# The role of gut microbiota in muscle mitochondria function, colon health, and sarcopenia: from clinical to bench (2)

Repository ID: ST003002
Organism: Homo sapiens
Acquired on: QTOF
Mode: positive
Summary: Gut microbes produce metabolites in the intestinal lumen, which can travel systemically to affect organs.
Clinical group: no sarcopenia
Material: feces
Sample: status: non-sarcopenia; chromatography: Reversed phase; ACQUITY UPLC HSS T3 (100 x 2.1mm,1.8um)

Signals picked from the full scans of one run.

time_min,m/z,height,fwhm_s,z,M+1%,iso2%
1.24,221.026,4.9e2,3,-,-,-
1.24,114.103,4.5e2,3,-,-,-
1.25,346.196,1.4e3,5,-,-,-
1.25,259.129,1.1e3,5,-,-,-
1.25,235.992,8.5e2,3,-,-,-
1.25,307.162,7.9e2,3,-,-,-
1.25,216.159,7.6e2,4,-,-,-
1.25,149.046,5.5e2,3,-,-,-
1.25,201.159,3.9e2,3,-,-,-
1.25,300.239,3.8e2,3,-,-,-
1.25,202.033,3.8e2,3,-,-,-
1.25,234.086,2.6e2,7,-,-,-
1.25,174.124,9.6e2,8,-,-,-
1.25,178.090,8.9e2,3,-,-,-
1.25,261.144,8.7e2,8,-,-,-
1.25,239.138,6.8e2,5,-,-,-
1.25,156.980,6.5e2,5,-,-,-
1.25,331.233,6.4e2,5,-,-,-
1.25,163.123,5.6e2,15,-,-,-
1.25,179.964,4.5e2,24,-,-,-
1.25,283.130,3.2e2,3,-,-,-
1.25,190.143,2.8e2,3,-,-,-
1.25,171.150,2.8e2,5,-,-,-
1.25,113.060,2.5e2,4,-,-,-
1.26,147.113,6.3e2,6,-,-,-
1.26,129.103,4.9e2,5,-,-,-
1.26,281.112,3.2e2,2,-,-,-
1.27,284.171,1.4e3,4,-,-,-
1.27,170.092,6.0e2,4,-,-,-
1.27,180.101,4.8e2,14,-,-,-
1.27,242.112,4.3e2,9,-,-,-
1.27,85.029,3.9e2,7,-,-,-
1.27,265.122,3.6e2,4,-,-,-
1.27,251.073,3.2e2,2,-,-,-
1.27,805.291,3.0e2,3,-,-,-
1.28,226.111,5.7e2,5,-,-,-
1.28,227.139,5.6e2,3,-,-,-
1.28,307.069,5.5e2,7,-,-,-
1.28,427.229,5.3e2,3,-,-,-
1.28,411.133,4.9e2,6,-,-,-
1.28,269.113,4.5e2,7,-,-,-
1.28,167.118,4.2e2,4,-,-,-
1.28,239.102,4.1e2,8,-,-,-
1.28,267.057,3.9e2,2,-,-,-
1.29,185.997,8.9e2,3,-,-,-
1.29,225.085,8.6e2,4,-,-,-
1.29,103.055,6.3e2,5,-,-,-
1.29,112.991,5.5e2,3,-,-,-
1.29,191.090,3.7e2,5,-,-,-
1.29,213.077,2.4e2,4,-,-,-
1.30,247.057,8.0e2,7,-,-,-
1.30,95.026,7.2e2,3,-,-,-
1.30,77.039,6.3e2,6,-,-,-
1.30,269.088,5.9e2,3,-,-,-
1.30,307.044,5.1e2,4,-,-,-
1.30,91.055,3.3e2,4,-,-,-
1.30,411.182,3.2e2,3,-,-,-
1.30,69.034,3.1e2,2,-,-,-
1.30,270.136,2.9e2,8,-,-,-
1.30,178.986,2.7e2,6,-,-,-
1.30,291.070,7.9e2,4,-,-,-
1.30,264.029,6.9e2,4,-,-,-
1.30,176.128,5.8e2,3,-,-,-
1.30,204.008,5.1e2,4,-,-,-
1.30,167.081,4.9e2,5,-,-,-
1.30,131.002,4.7e2,4,-,-,-
1.30,271.046,4.2e2,2,-,-,-
1.30,111.055,4.0e2,6,-,-,-
1.31,168.102,1.1e3,6,-,-,-
1.31,252.039,8.5e2,4,-,-,-
1.31,287.019,7.0e2,3,-,-,-
1.31,56.966,5.3e2,9,-,-,-
1.31,82.981,4.7e2,3,-,-,-
1.31,115.039,4.0e2,7,-,-,-
1.31,170.071,3.9e2,2,-,-,-
1.31,216.168,3.1e2,2,-,-,-
1.32,152.057,1.3e3,5,-,-,-
1.32,125.071,5.8e2,11,-,-,-
1.32,284.100,5.2e2,3,-,-,-
1.32,194.080,4.4e2,5,-,-,-
1.32,204.142,3.8e2,5,-,-,-
1.33,156.113,1.3e3,5,-,-,-
1.33,257.150,6.4e2,4,-,-,-
1.33,140.035,4.7e2,9,-,-,-
1.33,253.118,4.5e2,27,-,-,-
1.33,158.937,2.7e2,2,-,-,-
1.33,177.955,2.5e2,5,-,-,-
1.34,329.145,8.3e2,5,-,-,-
1.34,347.192,5.7e2,5,-,-,-
1.34,81.045,3.6e2,9,-,-,-
1.34,107.049,3.6e2,6,-,-,-
1.34,127.086,3.5e2,6,-,-,-
1.34,177.993,3.3e2,9,-,-,-
1.34,317.181,2.8e2,4,-,-,-
1.34,240.133,1.4e3,5,-,-,-
1.34,198.088,9.7e2,7,-,-,-
1.34,127.123,3.6e2,5,-,-,-
1.34,245.100,3.5e2,8,-,-,-
1.34,94.041,3.4e2,7,-,-,-
1.35,182.080,1.2e3,4,-,-,-
1.35,98.060,3.8e2,3,-,-,-
1.36,160.097,1.6e3,4,-,-,-
1.36,227.149,1.1e3,6,-,-,-
1.36,252.084,6.0e2,5,-,-,-
1.37,230.103,7.7e2,5,-,-,-
1.37,221.128,5.9e2,11,-,-,-
1.37,283.131,3.1e2,6,-,-,-
1.37,120.080,2.9e2,4,-,-,-
1.38,300.152,8.9e2,14,-,-,-
1.38,357.159,6.5e2,13,-,-,-
1.38,154.097,5.1e2,21,-,-,-
1.38,171.063,4.4e2,4,-,-,-
1.38,111.044,3.9e2,10,-,-,-
1.39,189.160,7.5e2,7,-,-,-
1.39,150.091,5.3e2,8,-,-,-
1.39,226.108,4.7e2,7,-,-,-
1.39,230.140,4.5e2,6,-,-,-
1.39,61.012,3.9e2,8,-,-,-
1.39,255.134,3.5e2,9,-,-,-
1.39,411.184,3.2e2,2,-,-,-
1.39,247.050,3.0e2,2,-,-,-
1.39,151.061,1.2e3,4,-,-,-
1.39,126.066,6.9e2,4,-,-,-
1.39,265.117,3.7e2,6,-,-,-
1.39,113.060,3.7e2,7,-,-,-
1.40,229.118,1.1e3,5,-,-,-
1.40,217.105,7.3e2,5,-,-,-
1.40,98.962,5.4e2,9,-,-,-
1.40,294.180,5.1e2,11,-,-,-
1.40,104.070,3.3e2,3,-,-,-
1.40,153.979,2.4e2,3,-,-,-
1.41,136.931,1.1e3,26,-,-,-
1.41,494.209,6.9e2,6,-,-,-
1.41,146.081,5.0e2,4,-,-,-
1.41,80.050,4.8e2,3,-,-,-
1.41,322.137,4.3e2,7,-,-,-
1.41,150.055,3.3e2,7,-,-,-
1.41,251.101,2.9e2,3,-,-,-
1.42,193.133,1.2e3,9,-,-,-
1.42,188.128,5.1e2,3,-,-,-
1.42,267.098,4.7e2,8,-,-,-
1.42,272.122,4.1e2,4,-,-,-
1.42,166.135,3.2e2,3,-,-,-
1.43,168.064,1.1e3,4,-,-,-
1.43,196.097,9.3e2,9,-,-,-
1.43,153.066,4.5e2,4,-,-,-
1.43,256.127,4.0e2,8,-,-,-
1.43,204.087,3.7e2,6,-,-,-
1.44,375.212,1.1e3,8,-,-,-
1.44,231.170,4.8e2,6,-,-,-
1.44,190.144,4.2e2,4,-,-,-
1.44,195.116,3.0e2,6,-,-,-
1.44,126.092,1.0e3,4,-,-,-
1.44,226.070,4.3e2,8,-,-,-
1.44,102.055,3.8e2,12,-,-,-
1.44,128.070,3.3e2,9,-,-,-
1.44,132.958,3.1e2,14,-,-,-
1.44,186.148,3.1e2,5,-,-,-
1.45,189.124,6.7e2,7,-,-,-
1.45,143.119,5.8e2,4,-,-,-
1.45,241.095,3.9e2,4,-,-,-
1.45,159.077,3.2e2,9,-,-,-
1.45,115.955,2.5e2,2,-,-,-
1.46,259.201,4.6e2,6,-,-,-
1.46,118.921,3.7e2,15,-,-,-
1.47,150.077,7.9e2,5,-,-,-
1.47,157.974,7.1e2,68,-,-,-
1.47,94.041,2.9e2,4,-,-,-
1.48,152.107,3.2e2,4,-,-,-
1.48,229.154,2.9e2,3,-,-,-
1.48,330.166,2.8e2,5,-,-,-
1.49,198.062,4.5e2,3,-,-,-
1.49,164.118,4.1e2,4,-,-,-
1.49,238.127,3.7e2,3,-,-,-
1.49,152.057,3.5e2,3,-,-,-
1.49,166.096,6.7e2,13,-,-,-
1.49,78.968,6.0e2,6,-,-,-
1.49,224.128,5.2e2,10,-,-,-
1.49,184.097,4.4e2,3,-,-,-
1.49,497.161,3.3e2,4,-,-,-
1.49,159.971,2.5e2,5,-,-,-
1.50,446.187,1.2e3,9,-,-,-
1.50,243.084,5.6e2,7,-,-,-
1.50,96.962,3.0e2,13,-,-,-
1.50,289.939,2.9e2,4,-,-,-
1.51,258.145,1.6e3,10,-,-,-
1.51,225.160,5.4e2,6,-,-,-
1.52,141.040,6.6e2,86,-,-,-
1.52,205.108,5.5e2,5,-,-,-
1.52,230.149,3.0e2,5,-,-,-
1.53,273.097,6.6e2,5,-,-,-
1.53,242.186,6.0e2,7,-,-,-
1.53,198.124,3.1e2,4,-,-,-
1.54,330.107,1.2e3,7,2,29,-
1.54,345.202,6.9e2,7,-,-,-
1.54,287.142,5.7e2,6,-,-,-
1.54,273.144,5.7e2,13,-,-,-
1.54,174.149,5.5e2,6,-,-,-
1.54,158.118,5.1e2,8,-,-,-
1.54,205.969,5.1e2,4,-,-,-
